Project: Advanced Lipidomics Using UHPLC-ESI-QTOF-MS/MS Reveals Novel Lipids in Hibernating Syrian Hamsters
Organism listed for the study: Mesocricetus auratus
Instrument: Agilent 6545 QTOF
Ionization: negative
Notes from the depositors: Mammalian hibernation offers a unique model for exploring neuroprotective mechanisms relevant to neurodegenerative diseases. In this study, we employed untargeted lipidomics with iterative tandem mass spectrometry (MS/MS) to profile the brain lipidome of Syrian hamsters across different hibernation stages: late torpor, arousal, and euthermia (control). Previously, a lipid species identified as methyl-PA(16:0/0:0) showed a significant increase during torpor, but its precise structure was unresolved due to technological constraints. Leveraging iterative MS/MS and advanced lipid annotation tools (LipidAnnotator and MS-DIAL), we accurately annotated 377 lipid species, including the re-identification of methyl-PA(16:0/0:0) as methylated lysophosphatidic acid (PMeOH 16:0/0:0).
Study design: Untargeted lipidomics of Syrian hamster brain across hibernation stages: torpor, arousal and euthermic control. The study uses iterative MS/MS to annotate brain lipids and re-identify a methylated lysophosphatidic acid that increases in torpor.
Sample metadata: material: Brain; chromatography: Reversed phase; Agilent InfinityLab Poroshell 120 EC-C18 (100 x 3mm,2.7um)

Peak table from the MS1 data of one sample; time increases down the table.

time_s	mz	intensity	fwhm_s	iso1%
41	301.0922	2.0e3	5	-
41	186.0402	1.5e3	6	-
41	226.0361	1.3e3	3	-
41	329.0862	1.2e3	5	-
42	205.0710	3.5e3	4	-
42	80.9648	3.4e3	4	-
42	114.0196	3.4e3	6	-
42	241.1077	3.1e3	5	-
42	71.0137	2.4e3	8	-
42	169.0516	2.4e3	7	-
42	158.9726	2.2e3	3	-
42	156.0304	2.1e3	4	-
42	271.0821	1.8e3	5	-
42	171.0666	1.6e3	10	-
42	357.1179	1.5e3	6	-
42	327.1075	1.4e3	7	-
42	343.1021	1.3e3	4	-
42	453.1753	1.3e3	5	-
42	200.0555	1.3e3	7	-
42	211.0609	1.2e3	7	-
42	142.0509	1.2e3	5	-
42	339.1077	1.1e3	6	-
42	260.0780	1.1e3	4	-
42	341.1229	1.1e3	6	-
42	244.0827	1.0e3	5	-
42	471.1863	1.0e3	7	-
42	359.0981	9.8e2	3	-
42	435.1645	9.6e2	7	-
42	427.1607	9.5e2	8	-
42	359.1329	8.4e2	6	-
42	373.1122	6.8e2	4	-
42	353.1206	5.6e2	6	-
43	99.0085	3.7e3	5	-
43	231.0877	3.6e3	3	-
43	99.0447	3.5e3	4	-
43	129.0551	3.5e3	5	-
43	185.0813	3.4e3	5	-
43	229.0710	3.3e3	4	-
43	243.0870	3.2e3	4	-
43	287.1132	3.0e3	4	-
43	159.0661	2.7e3	5	-
43	141.0921	2.6e3	12	-
43	275.1128	2.6e3	4	-
43	191.0190	2.5e3	3	-
43	201.0764	2.4e3	4	-
43	313.1285	2.3e3	8	-
43	215.0926	2.3e3	4	-
43	109.0655	2.2e3	11	-
43	217.1070	2.2e3	4	-
43	227.0920	2.1e3	5	-
43	153.0550	2.1e3	10	-
43	245.0660	2.1e3	4	-
43	147.0291	2.1e3	5	-
43	397.1857	2.0e3	3	-
43	329.1233	2.0e3	5	-
43	437.1810	1.9e3	6	-
43	415.1970	1.8e3	3	-
43	159.0294	1.8e3	5	-
43	97.0655	1.8e3	11	-
43	229.1070	1.8e3	4	-
43	213.0766	1.8e3	6	-
43	231.1231	1.8e3	6	-
43	139.0760	1.8e3	9	-
43	245.1024	1.8e3	5	-
43	185.0444	1.7e3	5	-
43	255.0869	1.7e3	7	-
43	269.1015	1.7e3	7	-
43	113.0604	1.7e3	10	-
43	289.0911	1.7e3	5	-
43	258.0994	1.6e3	4	-
43	309.0966	1.6e3	7	-
43	199.0974	1.6e3	13	-
43	116.0362	1.5e3	6	-
43	345.1185	1.5e3	5	-
43	143.0348	1.5e3	10	-
43	127.0756	1.5e3	6	-
43	281.1036	1.5e3	5	-
43	299.1128	1.5e3	11	-
43	183.0659	1.5e3	10	-
43	125.0241	1.5e3	10	-
43	98.0256	1.5e3	5	-
43	199.0605	1.5e3	5	-
43	315.1086	1.4e3	6	-
43	84.0455	1.4e3	5	-
43	244.1198	1.4e3	4	-
43	157.0500	1.4e3	8	-
43	413.1818	1.4e3	6	-
43	172.0613	1.4e3	4	-
43	455.1920	1.3e3	5	-
43	283.0819	1.3e3	5	-
43	231.0504	1.3e3	4	-
43	419.1707	1.3e3	7	-
43	331.1391	1.3e3	8	-
43	241.0713	1.2e3	5	-
43	383.1341	1.2e3	5	-
43	170.0453	1.2e3	6	-
43	283.1173	1.1e3	10	-
43	57.0344	1.1e3	4	-
43	147.0455	1.1e3	13	-
43	343.1386	1.1e3	9	-
